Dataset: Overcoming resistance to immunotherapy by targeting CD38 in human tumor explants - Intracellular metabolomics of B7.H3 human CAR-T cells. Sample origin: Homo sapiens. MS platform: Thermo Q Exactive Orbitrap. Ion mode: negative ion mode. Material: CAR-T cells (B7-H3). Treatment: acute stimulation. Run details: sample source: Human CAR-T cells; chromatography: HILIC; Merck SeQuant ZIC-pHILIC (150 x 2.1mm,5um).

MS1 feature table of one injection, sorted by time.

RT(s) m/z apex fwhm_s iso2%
130 223.073 2.4e5 9 -
130 239.105 2.4e5 5 -
130 190.062 2.3e5 6 -
130 257.115 2.3e5 5 -
130 213.077 2.2e5 9 -
130 185.046 2.2e5 8 -
130 192.077 2.1e5 7 -
130 162.031 2.1e5 8 -
130 203.057 2.1e5 15 -
130 252.099 2.1e5 6 -
130 188.046 2.0e5 6 -
130 240.089 2.0e5 7 -
130 361.117 2.0e5 5 -
130 253.083 2.0e5 6 -
130 249.088 2.0e5 17 -
130 398.229 2.0e5 7 -
130 189.066 1.9e5 9 -
130 159.031 1.9e5 16 -
130 251.104 1.9e5 8 -
130 156.056 1.9e5 7 -
130 174.078 1.8e5 7 -
130 188.082 1.8e5 13 -
130 135.020 1.8e5 9 -
130 169.052 1.8e5 6 -
130 269.115 1.8e5 8 -
130 224.094 1.6e5 8 -
130 232.072 1.6e5 8 -
132 121.040 1.4e6 5 -
132 297.134 1.3e6 6 -
132 477.117 1.1e6 7 -
132 350.117 1.1e6 6 -
132 421.092 9.2e5 3 -
132 185.027 8.2e5 13 -
132 102.056 7.4e5 6 -
132 246.088 6.4e5 7 -
132 526.164 6.2e5 5 -
132 267.062 5.8e5 6 -
132 320.088 5.3e5 7 -
132 248.103 5.2e5 8 -
132 218.093 5.1e5 8 -
132 175.024 4.7e5 7 -
132 154.022 4.7e5 12 -
132 204.077 4.4e5 7 -
132 277.082 4.4e5 8 -
132 157.087 4.1e5 7 -
132 164.059 4.0e5 5 -
132 154.087 4.0e5 6 -
132 237.088 3.5e5 25 -
132 345.203 3.4e5 5 -
132 274.083 3.3e5 8 -
132 127.076 3.2e5 6 -
132 137.072 3.0e5 10 -
132 159.102 2.6e5 6 -
132 183.102 2.5e5 6 -
132 263.067 2.5e5 10 -
132 247.072 2.3e5 8 -
132 163.076 2.2e5 7 -
132 318.073 2.2e5 10 -
132 315.181 2.2e5 3 -
132 261.099 2.2e5 7 -
132 221.125 2.2e5 6 -
132 179.082 2.1e5 8 -
132 326.987 2.0e5 8 -
132 96.960 2.0e5 10 -
132 214.108 1.9e5 8 -
132 421.127 1.8e5 3 -
132 221.056 1.7e5 9 -
132 258.088 1.6e5 10 -
133 267.098 5.0e5 9 -
133 309.101 4.3e5 6 -
133 135.050 3.8e5 5 -
133 321.072 3.2e5 7 -
133 235.035 3.0e5 14 -
133 561.147 2.3e5 7 -
133 452.095 1.6e5 6 -
134 107.061 1.4e6 7 -
134 207.012 1.2e6 15 -
134 339.083 2.1e5 29 -
134 339.156 1.8e5 7 -
135 153.016 3.7e5 9 -
137 135.051 5.2e5 10 -
138 229.022 4.0e5 24 -
138 347.017 3.3e5 28 -
140 135.061 6.4e5 24 -
140 182.045 5.7e5 19 -
140 419.002 3.0e5 27 -
140 497.091 2.9e5 21 -
140 135.049 2.2e5 12 -
140 150.039 2.0e5 24 -
141 259.033 7.6e5 25 -
141 129.055 6.1e5 23 -
141 122.024 2.3e5 28 -
142 491.105 1.3e6 24 -
142 112.985 1.2e6 6 -
142 136.053 5.1e5 24 -
143 167.046 1.2e6 26 -
143 145.014 4.9e5 14 -
143 199.024 4.2e5 17 -
143 115.003 3.3e5 15 -
143 268.093 1.8e5 30 -
